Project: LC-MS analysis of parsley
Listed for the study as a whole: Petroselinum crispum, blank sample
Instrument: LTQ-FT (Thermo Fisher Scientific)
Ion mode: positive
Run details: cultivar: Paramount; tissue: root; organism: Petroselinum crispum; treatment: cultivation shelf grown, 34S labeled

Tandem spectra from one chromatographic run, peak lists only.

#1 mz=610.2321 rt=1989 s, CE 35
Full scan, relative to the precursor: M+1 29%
m/z 236.9895 intensiteit 34
m/z 430.7572 intensiteit 45
m/z 447.3599 intensiteit 36
m/z 477.6663 intensiteit 49
m/z 521.3420 intensiteit 37
m/z 574.0857 intensiteit 39
m/z 575.1353 intensiteit 100
m/z 591.5372 intensiteit 44
m/z 592.5207 intensiteit 70
m/z 595.6086 intensiteit 47

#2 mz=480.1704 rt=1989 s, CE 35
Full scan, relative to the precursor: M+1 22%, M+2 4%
m/z 276.2633 intensiteit 17
m/z 277.1445 intensiteit 14
m/z 395.4043 intensiteit 10
m/z 435.2186 intensiteit 9
m/z 437.4748 intensiteit 12
m/z 445.1263 intensiteit 22
m/z 462.3642 intensiteit 46
m/z 463.2133 intensiteit 100
m/z 463.9138 intensiteit 22
m/z 468.8810 intensiteit 9

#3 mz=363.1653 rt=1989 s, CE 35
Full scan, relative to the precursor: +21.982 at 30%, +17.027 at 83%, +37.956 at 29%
m/z 201.0590 intensiteit 28
m/z 223.0002 intensiteit 13
m/z 276.2346 intensiteit 21
m/z 279.1394 intensiteit 17
m/z 317.2464 intensiteit 14
m/z 327.1284 intensiteit 21
m/z 344.3734 intensiteit 33
m/z 345.1549 intensiteit 100
m/z 348.7629 intensiteit 17
m/z 354.4377 intensiteit 13

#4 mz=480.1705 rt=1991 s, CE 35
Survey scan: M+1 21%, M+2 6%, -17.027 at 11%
m/z 169.0429 intensiteit 42
m/z 205.0751 intensiteit 86
m/z 276.1607 intensiteit 100
m/z 294.9448 intensiteit 45
m/z 300.8893 intensiteit 73
m/z 331.0597 intensiteit 67
m/z 394.0911 intensiteit 26
m/z 395.0741 intensiteit 37
m/z 461.1374 intensiteit 44
m/z 470.6889 intensiteit 22

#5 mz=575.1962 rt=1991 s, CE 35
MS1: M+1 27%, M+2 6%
m/z 163.1332 intensiteit 14
m/z 201.1510 intensiteit 7
m/z 205.2430 intensiteit 7
m/z 219.1500 intensiteit 5
m/z 237.0085 intensiteit 100
m/z 249.1623 intensiteit 7
m/z 399.0533 intensiteit 6
m/z 413.0737 intensiteit 4
m/z 557.1556 intensiteit 9
m/z 566.0335 intensiteit 4

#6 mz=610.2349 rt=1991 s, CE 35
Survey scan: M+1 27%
m/z 237.0341 intensiteit 28
m/z 269.3315 intensiteit 20
m/z 414.4837 intensiteit 27
m/z 448.2812 intensiteit 28
m/z 548.4570 intensiteit 20
m/z 574.9042 intensiteit 100
m/z 578.3528 intensiteit 38
m/z 591.4224 intensiteit 59
m/z 592.5591 intensiteit 52
m/z 595.1581 intensiteit 31

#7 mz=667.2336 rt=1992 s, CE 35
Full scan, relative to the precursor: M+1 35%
m/z 188.0363 intensiteit 34
m/z 205.1155 intensiteit 100
m/z 337.0748 intensiteit 8
m/z 499.2584 intensiteit 6
m/z 538.4094 intensiteit 4
m/z 559.5256 intensiteit 4
m/z 633.3000 intensiteit 9
m/z 648.0676 intensiteit 9
m/z 649.0545 intensiteit 39
m/z 650.0443 intensiteit 6

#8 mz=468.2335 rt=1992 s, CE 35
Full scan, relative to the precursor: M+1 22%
m/z 220.0457 intensiteit 3
m/z 260.1374 intensiteit 100
m/z 278.2948 intensiteit 3
m/z 422.2432 intensiteit 16
m/z 450.0890 intensiteit 3

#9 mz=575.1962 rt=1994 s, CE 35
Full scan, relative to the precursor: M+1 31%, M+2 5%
m/z 163.0306 intensiteit 10
m/z 201.0851 intensiteit 6
m/z 219.0840 intensiteit 8
m/z 237.1186 intensiteit 100
m/z 395.3499 intensiteit 3
m/z 399.0979 intensiteit 11
m/z 413.0417 intensiteit 7
m/z 459.7197 intensiteit 3
m/z 543.3969 intensiteit 3
m/z 556.2228 intensiteit 5

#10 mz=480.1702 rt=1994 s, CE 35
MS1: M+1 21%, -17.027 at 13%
m/z 169.1120 intensiteit 13
m/z 188.1832 intensiteit 10
m/z 204.9924 intensiteit 31
m/z 276.1602 intensiteit 39
m/z 294.8155 intensiteit 7
m/z 301.1802 intensiteit 6
m/z 330.8386 intensiteit 19
m/z 350.3619 intensiteit 8
m/z 461.3554 intensiteit 11
m/z 462.5219 intensiteit 100

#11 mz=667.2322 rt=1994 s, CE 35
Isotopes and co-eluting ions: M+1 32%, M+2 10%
m/z 188.1242 intensiteit 26
m/z 205.1061 intensiteit 100
m/z 325.0977 intensiteit 3
m/z 337.2330 intensiteit 3
m/z 372.3267 intensiteit 3
m/z 499.0693 intensiteit 5
m/z 592.6056 intensiteit 3
m/z 638.3876 intensiteit 4
m/z 648.5578 intensiteit 9
m/z 649.3545 intensiteit 3

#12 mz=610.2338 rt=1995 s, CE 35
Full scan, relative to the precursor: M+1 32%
m/z 206.1708 intensiteit 25
m/z 237.0574 intensiteit 24
m/z 448.2073 intensiteit 32
m/z 477.1671 intensiteit 26
m/z 560.3765 intensiteit 28
m/z 569.7856 intensiteit 32
m/z 575.0298 intensiteit 100
m/z 578.2921 intensiteit 34
m/z 591.3978 intensiteit 38
m/z 592.3800 intensiteit 74

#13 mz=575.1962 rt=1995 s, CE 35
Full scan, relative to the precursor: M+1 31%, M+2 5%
m/z 231.1148 intensiteit 30
m/z 237.0476 intensiteit 100
m/z 238.0807 intensiteit 21
m/z 346.9609 intensiteit 19
m/z 364.9062 intensiteit 55
m/z 383.0043 intensiteit 12
m/z 389.1738 intensiteit 17
m/z 407.0806 intensiteit 20
m/z 424.9092 intensiteit 25
m/z 558.1929 intensiteit 13

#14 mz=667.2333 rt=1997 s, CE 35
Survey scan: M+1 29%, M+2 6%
m/z 188.0974 intensiteit 29
m/z 205.1358 intensiteit 100
m/z 337.1351 intensiteit 3
m/z 463.1298 intensiteit 3
m/z 499.2148 intensiteit 3
m/z 623.7236 intensiteit 4
m/z 628.0524 intensiteit 5
m/z 638.3985 intensiteit 5
m/z 648.4329 intensiteit 8
m/z 649.3688 intensiteit 10

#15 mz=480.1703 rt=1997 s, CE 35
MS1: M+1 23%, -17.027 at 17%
m/z 168.8614 intensiteit 12
m/z 188.0155 intensiteit 24
m/z 205.1466 intensiteit 65
m/z 276.1368 intensiteit 69
m/z 294.8626 intensiteit 13
m/z 300.3421 intensiteit 12
m/z 301.0604 intensiteit 12
m/z 330.8423 intensiteit 13
m/z 394.2917 intensiteit 11
m/z 462.4914 intensiteit 100

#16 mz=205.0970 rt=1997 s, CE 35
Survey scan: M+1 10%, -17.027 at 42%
m/z 188.0079 intensiteit 100

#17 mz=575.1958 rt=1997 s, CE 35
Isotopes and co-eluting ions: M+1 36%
m/z 213.0984 intensiteit 23
m/z 231.1776 intensiteit 39
m/z 237.1407 intensiteit 100
m/z 346.8810 intensiteit 56
m/z 364.9298 intensiteit 92
m/z 382.3226 intensiteit 15
m/z 383.0656 intensiteit 28
m/z 389.1033 intensiteit 18
m/z 407.0367 intensiteit 43
m/z 424.7679 intensiteit 54

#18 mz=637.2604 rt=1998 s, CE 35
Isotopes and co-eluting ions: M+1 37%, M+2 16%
m/z 188.0869 intensiteit 43
m/z 205.0951 intensiteit 100
m/z 271.1871 intensiteit 5
m/z 467.3140 intensiteit 3
m/z 474.4605 intensiteit 4
m/z 496.2936 intensiteit 4
m/z 504.3290 intensiteit 5
m/z 507.3160 intensiteit 4
m/z 600.4987 intensiteit 4
m/z 618.7453 intensiteit 13

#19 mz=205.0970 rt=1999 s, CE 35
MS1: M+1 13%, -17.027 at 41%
m/z 188.0284 intensiteit 100

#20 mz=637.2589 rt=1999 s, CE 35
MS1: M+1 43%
m/z 188.0083 intensiteit 51
m/z 205.0471 intensiteit 100
m/z 433.1027 intensiteit 7
m/z 457.3484 intensiteit 4
m/z 504.1657 intensiteit 11
m/z 505.2173 intensiteit 4
m/z 507.2774 intensiteit 4
m/z 600.5111 intensiteit 4
m/z 618.3967 intensiteit 9
m/z 619.4408 intensiteit 8

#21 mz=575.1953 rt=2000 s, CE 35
m/z 230.9253 intensiteit 29
m/z 237.1344 intensiteit 64
m/z 347.1184 intensiteit 45
m/z 365.0325 intensiteit 100
m/z 382.9794 intensiteit 33
m/z 389.1013 intensiteit 14
m/z 407.1595 intensiteit 26
m/z 424.3739 intensiteit 15
m/z 425.0786 intensiteit 32
m/z 558.3074 intensiteit 25

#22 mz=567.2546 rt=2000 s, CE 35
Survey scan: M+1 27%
m/z 188.0191 intensiteit 47
m/z 205.0269 intensiteit 100
m/z 549.3210 intensiteit 2

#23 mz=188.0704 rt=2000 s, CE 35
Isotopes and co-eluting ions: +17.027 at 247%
m/z 144.0272 intensiteit 11
m/z 145.9844 intensiteit 100
m/z 170.0874 intensiteit 4

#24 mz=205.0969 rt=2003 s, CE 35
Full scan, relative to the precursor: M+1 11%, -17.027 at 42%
m/z 188.0329 intensiteit 100

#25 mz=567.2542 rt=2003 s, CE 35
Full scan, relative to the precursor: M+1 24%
m/z 188.1245 intensiteit 49
m/z 205.1167 intensiteit 100
m/z 548.7056 intensiteit 2
m/z 549.5191 intensiteit 2

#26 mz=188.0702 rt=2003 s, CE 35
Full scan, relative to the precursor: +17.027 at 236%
m/z 144.0200 intensiteit 11
m/z 145.9841 intensiteit 100
m/z 170.0608 intensiteit 3

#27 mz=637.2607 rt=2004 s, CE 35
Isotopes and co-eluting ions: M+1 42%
m/z 188.0863 intensiteit 40
m/z 205.0892 intensiteit 100
m/z 270.8936 intensiteit 6
m/z 432.4509 intensiteit 4
m/z 459.8799 intensiteit 4
m/z 489.5537 intensiteit 6
m/z 554.7938 intensiteit 4
m/z 612.7424 intensiteit 5
m/z 618.3209 intensiteit 14
m/z 619.2702 intensiteit 12

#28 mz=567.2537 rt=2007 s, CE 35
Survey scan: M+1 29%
m/z 188.0878 intensiteit 54
m/z 205.0643 intensiteit 100
m/z 225.0712 intensiteit 3
m/z 549.1535 intensiteit 5

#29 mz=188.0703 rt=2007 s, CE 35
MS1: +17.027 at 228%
m/z 144.0328 intensiteit 10
m/z 145.9972 intensiteit 100
m/z 170.0760 intensiteit 3

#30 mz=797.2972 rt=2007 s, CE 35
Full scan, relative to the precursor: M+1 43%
m/z 237.0620 intensiteit 100
m/z 369.3151 intensiteit 13
m/z 399.2067 intensiteit 24
m/z 574.6584 intensiteit 58
m/z 575.3397 intensiteit 53
m/z 621.3779 intensiteit 14
m/z 761.5684 intensiteit 13
m/z 779.1190 intensiteit 26
m/z 779.7248 intensiteit 18
m/z 785.4667 intensiteit 24

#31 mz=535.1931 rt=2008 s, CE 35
m/z 188.0842 intensiteit 60
m/z 205.0906 intensiteit 100
m/z 269.0518 intensiteit 23
m/z 359.3038 intensiteit 13
m/z 459.2366 intensiteit 13
m/z 470.3276 intensiteit 14
m/z 499.2653 intensiteit 16
m/z 516.7626 intensiteit 29
m/z 517.5494 intensiteit 19
m/z 525.5762 intensiteit 22

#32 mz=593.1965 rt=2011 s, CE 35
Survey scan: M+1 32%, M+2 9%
m/z 188.0560 intensiteit 53
m/z 189.0388 intensiteit 5
m/z 205.0564 intensiteit 100
m/z 206.1196 intensiteit 10
m/z 430.3313 intensiteit 3
m/z 431.1975 intensiteit 2
m/z 459.3813 intensiteit 2
m/z 528.1929 intensiteit 2
m/z 574.2573 intensiteit 2
m/z 575.2411 intensiteit 5

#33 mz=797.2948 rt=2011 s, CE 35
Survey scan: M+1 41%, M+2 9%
m/z 237.0075 intensiteit 73
m/z 310.3356 intensiteit 7
m/z 398.9729 intensiteit 10
m/z 575.0582 intensiteit 100
m/z 593.2184 intensiteit 6
m/z 629.2835 intensiteit 10
m/z 685.1067 intensiteit 11
m/z 738.4856 intensiteit 10
m/z 752.6431 intensiteit 25
m/z 779.1666 intensiteit 38

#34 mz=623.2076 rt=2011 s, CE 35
m/z 188.1012 intensiteit 60
m/z 205.0293 intensiteit 100
m/z 333.2043 intensiteit 3
m/z 382.9503 intensiteit 3
m/z 492.8766 intensiteit 3
m/z 534.1650 intensiteit 3
m/z 549.5431 intensiteit 3
m/z 577.1937 intensiteit 4
m/z 604.4737 intensiteit 4
m/z 605.3652 intensiteit 5

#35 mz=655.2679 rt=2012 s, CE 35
m/z 188.1129 intensiteit 42
m/z 205.1230 intensiteit 100
m/z 276.9182 intensiteit 4
m/z 379.1241 intensiteit 8
m/z 397.2549 intensiteit 16
m/z 414.9989 intensiteit 13
m/z 432.9435 intensiteit 10
m/z 487.0746 intensiteit 5
m/z 549.8967 intensiteit 6
m/z 637.5196 intensiteit 13

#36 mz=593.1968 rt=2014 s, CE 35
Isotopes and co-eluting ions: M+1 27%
m/z 188.0388 intensiteit 55
m/z 205.0288 intensiteit 100
m/z 206.0559 intensiteit 3
m/z 343.2134 intensiteit 2
m/z 574.2399 intensiteit 2

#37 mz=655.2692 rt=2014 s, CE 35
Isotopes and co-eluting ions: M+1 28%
m/z 188.0456 intensiteit 34
m/z 205.0012 intensiteit 100
m/z 248.8443 intensiteit 3
m/z 276.8475 intensiteit 3
m/z 379.2706 intensiteit 5
m/z 397.1774 intensiteit 14
m/z 415.0588 intensiteit 7
m/z 487.2507 intensiteit 7
m/z 492.4009 intensiteit 3
m/z 637.2779 intensiteit 4

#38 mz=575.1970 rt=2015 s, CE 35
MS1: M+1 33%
m/z 163.0331 intensiteit 15
m/z 204.9312 intensiteit 8
m/z 237.1462 intensiteit 100
m/z 399.2133 intensiteit 14
m/z 467.4873 intensiteit 70
m/z 484.8781 intensiteit 7
m/z 525.1420 intensiteit 7
m/z 556.3155 intensiteit 22
m/z 557.3228 intensiteit 15
m/z 558.3668 intensiteit 7

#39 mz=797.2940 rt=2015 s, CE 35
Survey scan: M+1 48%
m/z 237.1943 intensiteit 22
m/z 399.2545 intensiteit 8
m/z 535.3752 intensiteit 5
m/z 548.5457 intensiteit 6
m/z 575.1804 intensiteit 100
m/z 693.8621 intensiteit 6
m/z 708.6425 intensiteit 5
m/z 733.9050 intensiteit 12
m/z 751.8177 intensiteit 5
m/z 779.2740 intensiteit 35

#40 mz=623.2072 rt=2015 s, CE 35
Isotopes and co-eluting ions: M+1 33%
m/z 188.0838 intensiteit 52
m/z 205.0812 intensiteit 100
m/z 383.1390 intensiteit 3
m/z 419.0123 intensiteit 4
m/z 475.2493 intensiteit 3
m/z 555.2260 intensiteit 3
m/z 584.9355 intensiteit 3
m/z 601.3952 intensiteit 3
m/z 604.3522 intensiteit 6
m/z 605.4647 intensiteit 3

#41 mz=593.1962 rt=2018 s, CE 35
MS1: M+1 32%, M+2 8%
m/z 188.0907 intensiteit 50
m/z 205.0444 intensiteit 100
m/z 575.2347 intensiteit 2

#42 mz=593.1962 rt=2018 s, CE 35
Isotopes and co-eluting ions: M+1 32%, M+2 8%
m/z 188.0827 intensiteit 52
m/z 189.0975 intensiteit 3
m/z 205.0455 intensiteit 100
m/z 206.0605 intensiteit 7

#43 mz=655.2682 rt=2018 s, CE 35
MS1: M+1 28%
m/z 188.0922 intensiteit 34
m/z 205.1516 intensiteit 100
m/z 248.9628 intensiteit 3
m/z 379.3103 intensiteit 7
m/z 397.2774 intensiteit 12
m/z 414.9966 intensiteit 14
m/z 486.3541 intensiteit 3
m/z 487.2372 intensiteit 4
m/z 618.1932 intensiteit 3
m/z 636.5859 intensiteit 4

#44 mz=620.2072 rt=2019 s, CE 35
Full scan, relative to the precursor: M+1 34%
m/z 188.0850 intensiteit 2
m/z 205.1140 intensiteit 6
m/z 236.1488 intensiteit 8
m/z 254.1144 intensiteit 100
m/z 414.8943 intensiteit 4
m/z 415.7755 intensiteit 8
m/z 601.5024 intensiteit 3
m/z 602.3904 intensiteit 3

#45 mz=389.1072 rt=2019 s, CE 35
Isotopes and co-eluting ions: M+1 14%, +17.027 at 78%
m/z 185.1009 intensiteit 16
m/z 205.1313 intensiteit 13
m/z 227.0535 intensiteit 20
m/z 249.1751 intensiteit 11
m/z 266.2476 intensiteit 26
m/z 299.8456 intensiteit 11
m/z 329.1585 intensiteit 14
m/z 343.1659 intensiteit 26
m/z 353.1528 intensiteit 22
m/z 371.1632 intensiteit 100

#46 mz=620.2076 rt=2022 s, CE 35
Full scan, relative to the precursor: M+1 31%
m/z 188.0154 intensiteit 3
m/z 205.0800 intensiteit 5
m/z 236.0563 intensiteit 8
m/z 254.0349 intensiteit 100
m/z 415.7769 intensiteit 8

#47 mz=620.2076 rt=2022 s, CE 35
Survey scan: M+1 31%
m/z 205.1526 intensiteit 4
m/z 236.1061 intensiteit 6
m/z 254.0546 intensiteit 100
m/z 255.1402 intensiteit 2
m/z 415.8755 intensiteit 8

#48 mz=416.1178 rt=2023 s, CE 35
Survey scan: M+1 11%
m/z 254.0144 intensiteit 100
m/z 258.2702 intensiteit 15
m/z 369.2788 intensiteit 12
m/z 370.2733 intensiteit 18
m/z 379.2313 intensiteit 11
m/z 388.4604 intensiteit 12
m/z 397.2178 intensiteit 19
m/z 398.2261 intensiteit 75
m/z 399.3346 intensiteit 14
m/z 406.2646 intensiteit 13

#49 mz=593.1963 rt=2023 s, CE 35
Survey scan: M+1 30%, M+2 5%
m/z 188.0627 intensiteit 49
m/z 189.1609 intensiteit 6
m/z 205.0928 intensiteit 100
m/z 206.1017 intensiteit 13
m/z 576.3222 intensiteit 3

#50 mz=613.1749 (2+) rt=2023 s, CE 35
m/z 188.0881 intensiteit 10
m/z 346.1109 intensiteit 14
m/z 364.1374 intensiteit 23
m/z 450.4563 intensiteit 9
m/z 451.2457 intensiteit 13
m/z 475.2115 intensiteit 14
m/z 559.1373 intensiteit 18
m/z 577.2733 intensiteit 59
m/z 594.4716 intensiteit 29
m/z 595.2170 intensiteit 100

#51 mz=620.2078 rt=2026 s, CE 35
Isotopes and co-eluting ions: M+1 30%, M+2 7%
m/z 205.1104 intensiteit 5
m/z 236.0657 intensiteit 7
m/z 254.1123 intensiteit 100
m/z 415.0460 intensiteit 3
m/z 415.8580 intensiteit 7

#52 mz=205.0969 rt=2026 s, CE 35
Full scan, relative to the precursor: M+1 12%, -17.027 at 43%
m/z 188.0616 intensiteit 100

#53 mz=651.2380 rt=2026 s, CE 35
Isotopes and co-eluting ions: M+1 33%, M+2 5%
m/z 188.0224 intensiteit 44
m/z 205.1130 intensiteit 100

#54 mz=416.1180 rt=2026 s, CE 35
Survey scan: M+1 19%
m/z 249.0735 intensiteit 8
m/z 254.1942 intensiteit 100
m/z 287.0822 intensiteit 5
m/z 293.1718 intensiteit 7
m/z 340.0456 intensiteit 7
m/z 371.6912 intensiteit 6
m/z 379.1451 intensiteit 8
m/z 397.2542 intensiteit 15
m/z 398.2103 intensiteit 38
m/z 407.8275 intensiteit 6

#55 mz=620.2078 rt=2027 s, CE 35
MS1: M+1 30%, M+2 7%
m/z 205.0502 intensiteit 5
m/z 236.0646 intensiteit 7
m/z 254.0644 intensiteit 100
m/z 255.0804 intensiteit 4

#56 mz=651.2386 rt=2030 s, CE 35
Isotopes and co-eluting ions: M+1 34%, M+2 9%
m/z 188.0872 intensiteit 35
m/z 205.0373 intensiteit 100

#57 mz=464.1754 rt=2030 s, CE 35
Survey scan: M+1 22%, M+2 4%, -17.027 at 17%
m/z 145.0023 intensiteit 10
m/z 162.9432 intensiteit 26
m/z 270.9778 intensiteit 3
m/z 288.1489 intensiteit 5
m/z 302.9732 intensiteit 8
m/z 320.2958 intensiteit 31
m/z 321.0533 intensiteit 100
m/z 338.8484 intensiteit 96
m/z 356.1249 intensiteit 3
m/z 446.3263 intensiteit 3

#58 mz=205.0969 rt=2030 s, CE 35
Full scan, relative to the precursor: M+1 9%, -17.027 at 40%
m/z 188.0343 intensiteit 100

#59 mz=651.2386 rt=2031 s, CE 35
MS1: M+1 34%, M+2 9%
m/z 188.0241 intensiteit 39
m/z 205.0403 intensiteit 100

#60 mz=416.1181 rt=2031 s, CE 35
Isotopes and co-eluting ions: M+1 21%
m/z 229.1245 intensiteit 6
m/z 249.1067 intensiteit 15
m/z 253.1443 intensiteit 6
m/z 254.1696 intensiteit 100
m/z 310.1715 intensiteit 7
m/z 327.2697 intensiteit 8
m/z 352.1913 intensiteit 6
m/z 369.4219 intensiteit 11
m/z 397.2700 intensiteit 25
m/z 398.2041 intensiteit 19

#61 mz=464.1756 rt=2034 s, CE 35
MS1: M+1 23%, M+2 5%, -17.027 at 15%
m/z 144.9731 intensiteit 9
m/z 159.0065 intensiteit 3
m/z 162.9002 intensiteit 24
m/z 270.9153 intensiteit 5
m/z 302.8812 intensiteit 10
m/z 320.3760 intensiteit 38
m/z 321.0855 intensiteit 100
m/z 339.0908 intensiteit 70
m/z 356.0915 intensiteit 6
m/z 446.3439 intensiteit 5

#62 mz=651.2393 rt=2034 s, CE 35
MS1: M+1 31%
m/z 188.0422 intensiteit 38
m/z 205.1293 intensiteit 100
m/z 633.4127 intensiteit 3

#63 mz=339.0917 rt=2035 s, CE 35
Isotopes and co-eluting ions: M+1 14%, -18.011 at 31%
m/z 145.0708 intensiteit 6
m/z 159.0770 intensiteit 9
m/z 162.9881 intensiteit 27
m/z 205.1318 intensiteit 12
m/z 261.1656 intensiteit 7
m/z 295.0536 intensiteit 9
m/z 302.9615 intensiteit 8
m/z 319.6976 intensiteit 7
m/z 321.1835 intensiteit 100
m/z 329.6994 intensiteit 6

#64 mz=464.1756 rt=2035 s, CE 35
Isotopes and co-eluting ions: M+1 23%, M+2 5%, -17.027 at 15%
m/z 144.9268 intensiteit 7
m/z 162.8793 intensiteit 19
m/z 303.0408 intensiteit 7
m/z 320.3167 intensiteit 28
m/z 320.9787 intensiteit 100
m/z 321.9550 intensiteit 7
m/z 338.3535 intensiteit 22
m/z 338.9570 intensiteit 87
m/z 356.1757 intensiteit 5
m/z 446.7148 intensiteit 8

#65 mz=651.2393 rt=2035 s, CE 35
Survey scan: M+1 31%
m/z 188.0830 intensiteit 41
m/z 189.1353 intensiteit 2
m/z 205.0588 intensiteit 100
m/z 206.1648 intensiteit 4
m/z 449.2860 intensiteit 7
m/z 634.3484 intensiteit 2

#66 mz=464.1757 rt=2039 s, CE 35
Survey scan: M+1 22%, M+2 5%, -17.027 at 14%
m/z 144.9451 intensiteit 7
m/z 162.9889 intensiteit 21
m/z 266.8287 intensiteit 4
m/z 302.3743 intensiteit 3
m/z 303.1139 intensiteit 5
m/z 320.0139 intensiteit 13
m/z 320.8998 intensiteit 100
m/z 338.9000 intensiteit 71
m/z 356.2349 intensiteit 4
m/z 446.8231 intensiteit 4

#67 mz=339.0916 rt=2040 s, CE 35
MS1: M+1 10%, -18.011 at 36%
m/z 145.0604 intensiteit 4
m/z 159.0326 intensiteit 5
m/z 162.9221 intensiteit 16
m/z 251.1311 intensiteit 4
m/z 267.2781 intensiteit 4
m/z 291.1102 intensiteit 6
m/z 293.3347 intensiteit 4
m/z 303.1150 intensiteit 13
m/z 320.1513 intensiteit 18
m/z 321.0292 intensiteit 100

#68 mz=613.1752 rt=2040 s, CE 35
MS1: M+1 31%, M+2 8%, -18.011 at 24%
m/z 310.1867 intensiteit 4
m/z 364.2869 intensiteit 4
m/z 451.3815 intensiteit 6
m/z 457.2529 intensiteit 4
m/z 475.1140 intensiteit 9
m/z 481.4495 intensiteit 3
m/z 559.3445 intensiteit 11
m/z 577.2557 intensiteit 54
m/z 582.5724 intensiteit 3
m/z 595.2149 intensiteit 100

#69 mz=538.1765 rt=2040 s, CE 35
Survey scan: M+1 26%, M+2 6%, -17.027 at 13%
m/z 207.1033 intensiteit 40
m/z 249.1665 intensiteit 52
m/z 261.1704 intensiteit 36
m/z 284.9221 intensiteit 47
m/z 302.8769 intensiteit 30
m/z 327.1681 intensiteit 34
m/z 345.0959 intensiteit 100
m/z 353.0548 intensiteit 81
m/z 358.9473 intensiteit 32
m/z 388.8846 intensiteit 33

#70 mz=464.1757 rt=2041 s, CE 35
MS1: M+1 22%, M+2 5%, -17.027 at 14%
m/z 144.9841 intensiteit 7
m/z 162.8834 intensiteit 17
m/z 270.7478 intensiteit 4
m/z 303.1292 intensiteit 6
m/z 320.2212 intensiteit 21
m/z 320.9147 intensiteit 93
m/z 322.0230 intensiteit 15
m/z 338.8486 intensiteit 100
m/z 340.0552 intensiteit 15
m/z 356.1768 intensiteit 4

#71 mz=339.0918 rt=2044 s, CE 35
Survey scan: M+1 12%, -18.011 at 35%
m/z 144.9647 intensiteit 4
m/z 159.0540 intensiteit 6
m/z 162.9089 intensiteit 16
m/z 177.0764 intensiteit 8
m/z 180.9498 intensiteit 4
m/z 205.9937 intensiteit 4
m/z 266.9876 intensiteit 3
m/z 302.6742 intensiteit 8
m/z 321.2243 intensiteit 100
m/z 330.2364 intensiteit 4

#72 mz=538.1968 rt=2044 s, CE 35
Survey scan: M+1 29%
m/z 207.1113 intensiteit 25
m/z 237.0980 intensiteit 23
m/z 249.0258 intensiteit 28
m/z 285.0168 intensiteit 26
m/z 312.9641 intensiteit 44
m/z 345.1623 intensiteit 76
m/z 353.0643 intensiteit 37
m/z 358.3272 intensiteit 21
m/z 359.0201 intensiteit 100
m/z 520.3069 intensiteit 29

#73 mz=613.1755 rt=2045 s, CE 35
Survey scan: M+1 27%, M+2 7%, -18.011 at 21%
m/z 310.1458 intensiteit 13
m/z 437.0878 intensiteit 10
m/z 451.2375 intensiteit 17
m/z 475.3317 intensiteit 9
m/z 493.3205 intensiteit 9
m/z 532.0515 intensiteit 9
m/z 559.2387 intensiteit 23
m/z 577.3743 intensiteit 79
m/z 594.7650 intensiteit 34
m/z 595.3807 intensiteit 100

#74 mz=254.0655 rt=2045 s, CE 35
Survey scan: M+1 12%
m/z 87.9543 intensiteit 2
m/z 121.0071 intensiteit 30
m/z 133.9417 intensiteit 3
m/z 139.0402 intensiteit 8
m/z 208.0224 intensiteit 4
m/z 236.0537 intensiteit 100

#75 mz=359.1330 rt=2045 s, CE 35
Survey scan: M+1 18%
m/z 151.1126 intensiteit 6
m/z 153.0518 intensiteit 3
m/z 169.0240 intensiteit 7
m/z 181.0329 intensiteit 5
m/z 294.7328 intensiteit 4
m/z 299.2191 intensiteit 3
m/z 312.9857 intensiteit 100
m/z 329.0669 intensiteit 4
m/z 341.1713 intensiteit 27
m/z 349.9867 intensiteit 4

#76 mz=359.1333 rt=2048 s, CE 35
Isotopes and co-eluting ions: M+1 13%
m/z 151.1189 intensiteit 8
m/z 153.0298 intensiteit 3
m/z 169.1067 intensiteit 7
m/z 180.9649 intensiteit 3
m/z 243.2779 intensiteit 2
m/z 295.1998 intensiteit 2
m/z 313.0325 intensiteit 100
m/z 323.2318 intensiteit 2
m/z 340.3679 intensiteit 14
m/z 341.2113 intensiteit 16

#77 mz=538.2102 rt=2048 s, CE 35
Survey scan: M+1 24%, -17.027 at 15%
m/z 231.0251 intensiteit 9
m/z 249.0716 intensiteit 18
m/z 261.1585 intensiteit 8
m/z 313.0967 intensiteit 38
m/z 327.0735 intensiteit 8
m/z 345.0719 intensiteit 25
m/z 353.0889 intensiteit 14
m/z 358.1866 intensiteit 14
m/z 358.8663 intensiteit 100
m/z 520.2673 intensiteit 23

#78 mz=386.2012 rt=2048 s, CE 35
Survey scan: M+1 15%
m/z 114.8453 intensiteit 11
m/z 132.8318 intensiteit 6
m/z 206.9322 intensiteit 8
m/z 236.8788 intensiteit 36
m/z 294.3451 intensiteit 15
m/z 294.9617 intensiteit 100
m/z 348.8089 intensiteit 6
m/z 367.4178 intensiteit 7
m/z 368.0940 intensiteit 18
m/z 368.8022 intensiteit 65

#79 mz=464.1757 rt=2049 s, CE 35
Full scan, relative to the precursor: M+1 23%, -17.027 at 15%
m/z 144.8883 intensiteit 6
m/z 162.8897 intensiteit 17
m/z 302.9845 intensiteit 8
m/z 320.0721 intensiteit 9
m/z 320.8692 intensiteit 100
m/z 321.8676 intensiteit 26
m/z 338.9137 intensiteit 99
m/z 340.0218 intensiteit 16
m/z 446.2474 intensiteit 4
m/z 447.2025 intensiteit 5

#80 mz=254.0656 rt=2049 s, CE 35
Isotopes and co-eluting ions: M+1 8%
m/z 87.9244 intensiteit 2
m/z 120.9748 intensiteit 30
m/z 134.0721 intensiteit 2
m/z 139.0282 intensiteit 7
m/z 208.0785 intensiteit 4
m/z 236.0613 intensiteit 100

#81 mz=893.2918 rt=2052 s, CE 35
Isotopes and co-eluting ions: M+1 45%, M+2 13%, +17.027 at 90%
m/z 323.0429 intensiteit 10
m/z 461.3169 intensiteit 7
m/z 556.1982 intensiteit 10
m/z 698.1822 intensiteit 7
m/z 731.2711 intensiteit 21
m/z 753.1429 intensiteit 7
m/z 763.7870 intensiteit 5
m/z 867.3058 intensiteit 10
m/z 874.9103 intensiteit 100
m/z 875.5278 intensiteit 5

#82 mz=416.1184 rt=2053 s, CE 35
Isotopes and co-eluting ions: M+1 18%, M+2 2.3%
m/z 249.1417 intensiteit 100
m/z 250.2124 intensiteit 28
m/z 254.0743 intensiteit 53
m/z 325.1378 intensiteit 56
m/z 328.1837 intensiteit 27
m/z 354.3563 intensiteit 22
m/z 379.2831 intensiteit 30
m/z 397.3462 intensiteit 38
m/z 398.2152 intensiteit 52
m/z 408.0385 intensiteit 31

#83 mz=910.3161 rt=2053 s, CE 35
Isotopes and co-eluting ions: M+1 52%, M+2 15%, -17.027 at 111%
m/z 446.2215 intensiteit 29
m/z 572.2718 intensiteit 27
m/z 626.7142 intensiteit 40
m/z 661.5075 intensiteit 29
m/z 745.3972 intensiteit 39
m/z 747.4184 intensiteit 42
m/z 780.0866 intensiteit 29
m/z 780.9109 intensiteit 32
m/z 781.5539 intensiteit 100
m/z 863.1495 intensiteit 35

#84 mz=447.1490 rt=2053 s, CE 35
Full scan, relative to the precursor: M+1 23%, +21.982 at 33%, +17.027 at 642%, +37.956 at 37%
m/z 300.3030 intensiteit 10
m/z 315.3036 intensiteit 16
m/z 339.1310 intensiteit 19
m/z 357.2990 intensiteit 21
m/z 385.2370 intensiteit 60
m/z 393.4539 intensiteit 17
m/z 403.1426 intensiteit 16
m/z 428.2466 intensiteit 29
m/z 429.2301 intensiteit 100
m/z 437.7036 intensiteit 18

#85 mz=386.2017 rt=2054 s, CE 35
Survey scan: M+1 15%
m/z 115.0156 intensiteit 7
m/z 236.9211 intensiteit 24
m/z 254.0851 intensiteit 8
m/z 258.8486 intensiteit 34
m/z 294.8715 intensiteit 100
m/z 314.3316 intensiteit 4
m/z 324.2789 intensiteit 5
m/z 340.3962 intensiteit 7
m/z 350.0386 intensiteit 6
m/z 368.6537 intensiteit 75

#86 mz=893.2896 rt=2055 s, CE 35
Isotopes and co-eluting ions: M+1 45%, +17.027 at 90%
m/z 274.1091 intensiteit 26
m/z 404.9717 intensiteit 31
m/z 446.5020 intensiteit 28
m/z 489.2540 intensiteit 26
m/z 544.4215 intensiteit 23
m/z 660.7371 intensiteit 67
m/z 685.8586 intensiteit 58
m/z 847.7042 intensiteit 82
m/z 848.9405 intensiteit 100
m/z 857.4942 intensiteit 32

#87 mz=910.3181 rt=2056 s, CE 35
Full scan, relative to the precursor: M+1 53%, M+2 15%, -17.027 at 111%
m/z 389.1015 intensiteit 22
m/z 396.3915 intensiteit 16
m/z 562.4675 intensiteit 48
m/z 714.3062 intensiteit 18
m/z 736.5256 intensiteit 40
m/z 778.0202 intensiteit 23
m/z 781.3132 intensiteit 100
m/z 822.7779 intensiteit 15
m/z 863.1523 intensiteit 38
m/z 879.2458 intensiteit 50

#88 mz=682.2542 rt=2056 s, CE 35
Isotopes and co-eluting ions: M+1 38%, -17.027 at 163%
m/z 458.4282 intensiteit 53
m/z 459.1730 intensiteit 66
m/z 512.3879 intensiteit 49
m/z 519.2166 intensiteit 44
m/z 553.5969 intensiteit 52
m/z 557.8945 intensiteit 49
m/z 605.7861 intensiteit 43
m/z 637.4120 intensiteit 47
m/z 663.3852 intensiteit 100
m/z 664.0769 intensiteit 59

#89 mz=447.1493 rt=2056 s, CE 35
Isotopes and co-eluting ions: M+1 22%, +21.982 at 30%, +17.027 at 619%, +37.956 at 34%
m/z 315.2742 intensiteit 18
m/z 339.0039 intensiteit 9
m/z 341.2926 intensiteit 6
m/z 357.1075 intensiteit 20
m/z 384.6742 intensiteit 7
m/z 385.2779 intensiteit 60
m/z 403.3065 intensiteit 24
m/z 410.9294 intensiteit 5
m/z 429.3271 intensiteit 100
m/z 437.9659 intensiteit 10

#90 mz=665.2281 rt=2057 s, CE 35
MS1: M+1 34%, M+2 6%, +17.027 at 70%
m/z 396.4162 intensiteit 35
m/z 495.3186 intensiteit 90
m/z 503.2867 intensiteit 41
m/z 536.3132 intensiteit 54
m/z 577.0154 intensiteit 42
m/z 628.2628 intensiteit 45
m/z 629.3810 intensiteit 61
m/z 646.5693 intensiteit 100
m/z 647.3101 intensiteit 88
m/z 652.3754 intensiteit 36

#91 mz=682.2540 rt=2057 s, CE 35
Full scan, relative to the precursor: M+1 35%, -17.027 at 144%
m/z 316.3070 intensiteit 49
m/z 486.6895 intensiteit 71
m/z 498.2997 intensiteit 34
m/z 550.3416 intensiteit 36
m/z 637.5710 intensiteit 39
m/z 646.5711 intensiteit 37
m/z 663.4498 intensiteit 71
m/z 664.1857 intensiteit 100
m/z 664.9379 intensiteit 48
m/z 672.3719 intensiteit 34

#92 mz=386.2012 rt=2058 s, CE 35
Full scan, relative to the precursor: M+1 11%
m/z 114.8771 intensiteit 6
m/z 133.0246 intensiteit 7
m/z 207.0529 intensiteit 10
m/z 236.2218 intensiteit 6
m/z 236.9770 intensiteit 21
m/z 258.8932 intensiteit 34
m/z 295.0640 intensiteit 100
m/z 367.9825 intensiteit 21
m/z 368.6953 intensiteit 53
m/z 377.0650 intensiteit 5

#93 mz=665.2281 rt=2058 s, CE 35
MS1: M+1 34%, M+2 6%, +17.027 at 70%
m/z 313.2510 intensiteit 46
m/z 357.3911 intensiteit 49
m/z 490.1265 intensiteit 100
m/z 495.4072 intensiteit 58
m/z 503.8331 intensiteit 46
m/z 550.0861 intensiteit 61
m/z 601.2669 intensiteit 53
m/z 604.9395 intensiteit 61
m/z 616.9238 intensiteit 70
m/z 648.2468 intensiteit 99

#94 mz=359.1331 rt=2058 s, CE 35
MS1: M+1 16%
m/z 151.0500 intensiteit 4
m/z 153.0243 intensiteit 5
m/z 169.0314 intensiteit 5
m/z 181.0181 intensiteit 2
m/z 295.3012 intensiteit 2
m/z 313.0265 intensiteit 100
m/z 323.1658 intensiteit 3
m/z 341.3319 intensiteit 19

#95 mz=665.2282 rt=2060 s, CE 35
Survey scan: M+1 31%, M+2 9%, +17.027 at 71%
m/z 413.9291 intensiteit 17
m/z 435.7129 intensiteit 21
m/z 470.2267 intensiteit 15
m/z 527.2783 intensiteit 16
m/z 532.3148 intensiteit 21
m/z 533.0977 intensiteit 19
m/z 593.5102 intensiteit 24
m/z 625.0383 intensiteit 24
m/z 646.3410 intensiteit 35
m/z 647.3163 intensiteit 100

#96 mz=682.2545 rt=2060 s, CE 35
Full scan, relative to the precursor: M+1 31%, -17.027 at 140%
m/z 316.2468 intensiteit 80
m/z 325.0690 intensiteit 56
m/z 502.2609 intensiteit 56
m/z 606.2032 intensiteit 55
m/z 647.0532 intensiteit 40
m/z 660.4014 intensiteit 54
m/z 663.2560 intensiteit 78
m/z 664.1541 intensiteit 71
m/z 664.8585 intensiteit 100
m/z 671.3894 intensiteit 71

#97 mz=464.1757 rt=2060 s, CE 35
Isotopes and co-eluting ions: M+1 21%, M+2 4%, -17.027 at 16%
m/z 144.9559 intensiteit 10
m/z 162.9802 intensiteit 21
m/z 266.7477 intensiteit 4
m/z 302.8556 intensiteit 10
m/z 320.2964 intensiteit 29
m/z 320.9587 intensiteit 100
m/z 338.8550 intensiteit 94
m/z 356.2288 intensiteit 4
m/z 383.3568 intensiteit 6
m/z 446.4330 intensiteit 5

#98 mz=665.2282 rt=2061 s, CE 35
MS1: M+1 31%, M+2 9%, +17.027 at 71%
m/z 307.1644 intensiteit 45
m/z 359.2251 intensiteit 40
m/z 380.4193 intensiteit 32
m/z 453.3534 intensiteit 28
m/z 503.3922 intensiteit 71
m/z 580.5131 intensiteit 100
m/z 592.0892 intensiteit 36
m/z 601.1325 intensiteit 95
m/z 604.5252 intensiteit 41
m/z 657.2061 intensiteit 33

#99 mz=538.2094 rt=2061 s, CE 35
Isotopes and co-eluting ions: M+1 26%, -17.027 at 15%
m/z 207.1059 intensiteit 19
m/z 237.2057 intensiteit 13
m/z 249.0451 intensiteit 24
m/z 261.0157 intensiteit 17
m/z 284.8918 intensiteit 12
m/z 313.1626 intensiteit 31
m/z 345.1011 intensiteit 49
m/z 353.0320 intensiteit 29
m/z 358.8395 intensiteit 100
m/z 520.4241 intensiteit 31

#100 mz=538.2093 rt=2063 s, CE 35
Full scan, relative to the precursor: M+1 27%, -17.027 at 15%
m/z 207.0792 intensiteit 15
m/z 231.1242 intensiteit 14
m/z 249.0481 intensiteit 18
m/z 284.9697 intensiteit 16
m/z 312.9724 intensiteit 26
m/z 327.0063 intensiteit 15
m/z 345.0634 intensiteit 33
m/z 353.1772 intensiteit 28
m/z 358.8057 intensiteit 100
m/z 520.3901 intensiteit 15
